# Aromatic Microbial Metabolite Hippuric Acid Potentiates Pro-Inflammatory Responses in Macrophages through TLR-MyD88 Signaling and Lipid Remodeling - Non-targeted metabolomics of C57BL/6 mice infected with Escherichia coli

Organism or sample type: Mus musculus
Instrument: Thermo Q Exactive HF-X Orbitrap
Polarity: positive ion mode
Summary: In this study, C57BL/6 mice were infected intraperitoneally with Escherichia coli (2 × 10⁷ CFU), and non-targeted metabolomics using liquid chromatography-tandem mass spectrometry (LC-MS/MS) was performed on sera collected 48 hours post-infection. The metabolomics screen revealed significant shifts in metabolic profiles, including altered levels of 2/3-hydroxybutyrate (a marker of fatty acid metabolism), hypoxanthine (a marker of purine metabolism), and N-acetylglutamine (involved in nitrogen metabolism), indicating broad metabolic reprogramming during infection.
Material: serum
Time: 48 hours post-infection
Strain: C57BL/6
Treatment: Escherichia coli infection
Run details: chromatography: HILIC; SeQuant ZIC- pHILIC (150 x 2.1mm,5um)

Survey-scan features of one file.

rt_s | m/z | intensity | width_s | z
284 | 168.1234 | 6.0e6 | 9 | -
286 | 62.0369 | 2.3e6 | 6 | -
291 | 121.0612 | 5.6e5 | 11 | -
293 | 62.0369 | 3.2e6 | 7 | -
294 | 121.0698 | 1.2e6 | 10 | -
294 | 121.0827 | 6.0e5 | 6 | -
297 | 325.1544 | 5.0e5 | 26 | -
297 | 437.1706 | 3.0e5 | 20 | -
298 | 62.0432 | 5.7e6 | 8 | -
298 | 62.0369 | 4.1e6 | 15 | -
298 | 122.0693 | 3.2e6 | 20 | -
299 | 122.0756 | 4.4e6 | 22 | -
299 | 78.0664 | 7.9e5 | 20 | -
300 | 217.1051 | 1.6e6 | 13 | -
301 | 226.0826 | 5.4e6 | 24 | 1
301 | 112.0508 | 2.4e6 | 24 | -
301 | 121.0747 | 2.2e6 | 8 | 1
301 | 451.1577 | 7.2e5 | 17 | 1
301 | 248.0646 | 3.3e5 | 21 | -
301 | 208.0722 | 2.7e5 | 18 | -
302 | 121.0620 | 5.0e5 | 15 | -
302 | 121.0657 | 3.1e5 | 15 | -
303 | 339.1416 | 9.4e5 | 22 | -
304 | 104.0709 | 4.6e6 | 17 | -
304 | 114.0917 | 3.7e6 | 16 | -
307 | 129.1046 | 3.4e5 | 9 | -
308 | 137.0461 | 7.5e5 | 21 | -
308 | 194.1179 | 6.6e5 | 11 | -
308 | 173.0788 | 6.6e5 | 14 | -
309 | 104.1072 | 3.6e6 | 17 | -
310 | 110.0716 | 1.4e6 | 12 | -
311 | 176.1139 | 4.8e6 | 6 | -
312 | 83.0606 | 1.2e6 | 30 | 1
313 | 129.1049 | 2.9e6 | 5 | -
313 | 300.2022 | 6.4e5 | 98 | -
315 | 144.1022 | 4.0e6 | 10 | -
315 | 88.0759 | 3.8e6 | 6 | -
315 | 376.0926 | 3.4e5 | 26 | -
316 | 135.1019 | 4.9e6 | 29 | -
316 | 141.0662 | 3.8e6 | 20 | -
316 | 166.0815 | 6.3e5 | 12 | -
316 | 148.0606 | 3.4e5 | 8 | -
317 | 194.0849 | 2.7e6 | 10 | 1
317 | 192.1057 | 3.8e5 | 14 | -
317 | 166.0789 | 3.7e5 | 18 | -
318 | 114.0916 | 5.8e6 | 26 | -
318 | 61.0438 | 9.7e5 | 15 | -
318 | 301.1397 | 2.8e5 | 21 | -
318 | 147.0555 | 2.7e5 | 21 | -
319 | 149.0237 | 6.5e6 | 14 | -
319 | 144.1022 | 5.3e6 | 10 | 1
319 | 91.0545 | 1.7e6 | 6 | -
319 | 175.1105 | 1.6e6 | 6 | -
319 | 292.0965 | 7.5e5 | 23 | -
319 | 173.0812 | 5.0e5 | 20 | -
319 | 166.1031 | 3.8e5 | 17 | -
319 | 405.2221 | 2.9e5 | 23 | -
320 | 88.0759 | 4.4e6 | 20 | -
320 | 166.0821 | 9.5e5 | 11 | -
320 | 123.0555 | 4.4e5 | 12 | -
320 | 86.1294 | 3.4e5 | 27 | -
320 | 228.0982 | 2.7e5 | 20 | -
321 | 103.0545 | 5.9e6 | 7 | -
321 | 135.1019 | 5.6e6 | 18 | -
321 | 221.0925 | 5.5e5 | 20 | -
321 | 166.0690 | 5.4e5 | 9 | -
321 | 361.1398 | 2.7e5 | 20 | -
322 | 156.0772 | 8.5e5 | 36 | -
322 | 228.1236 | 2.9e5 | 15 | -
322 | 132.0528 | 2.7e5 | 12 | -
324 | 141.1138 | 5.3e6 | 19 | -
324 | 194.0850 | 4.6e6 | 10 | -
324 | 110.0716 | 2.7e6 | 32 | -
324 | 175.1106 | 2.4e6 | 18 | -
324 | 166.0908 | 1.7e6 | 21 | -
324 | 233.1137 | 1.6e6 | 37 | 1
324 | 153.0662 | 1.2e6 | 19 | 1
324 | 404.2185 | 9.0e5 | 20 | -
324 | 61.0437 | 6.4e5 | 6 | -
324 | 133.0862 | 6.0e5 | 51 | -
324 | 166.0731 | 5.9e5 | 16 | -
324 | 338.3421 | 3.9e5 | 43 | -
324 | 167.1070 | 2.9e5 | 18 | -
325 | 149.0601 | 1.7e6 | 21 | -
325 | 83.0606 | 1.5e6 | 12 | -
325 | 128.1016 | 9.1e5 | 21 | -
325 | 66.1156 | 8.0e5 | 24 | -
325 | 331.1656 | 4.2e5 | 16 | -
325 | 93.0702 | 4.2e5 | 23 | -
325 | 462.1471 | 3.8e5 | 44 | -
325 | 276.1810 | 3.5e5 | 26 | -
326 | 84.0446 | 3.5e6 | 7 | -
326 | 131.0495 | 2.0e6 | 11 | -
326 | 118.0655 | 1.8e6 | 21 | -
326 | 144.0811 | 1.2e6 | 23 | -
326 | 219.0979 | 9.2e5 | 34 | -
326 | 169.2574 | 8.9e5 | 17 | -
326 | 377.1745 | 6.1e5 | 19 | -
326 | 121.0652 | 3.7e5 | 16 | -
326 | 232.1296 | 3.5e5 | 14 | -
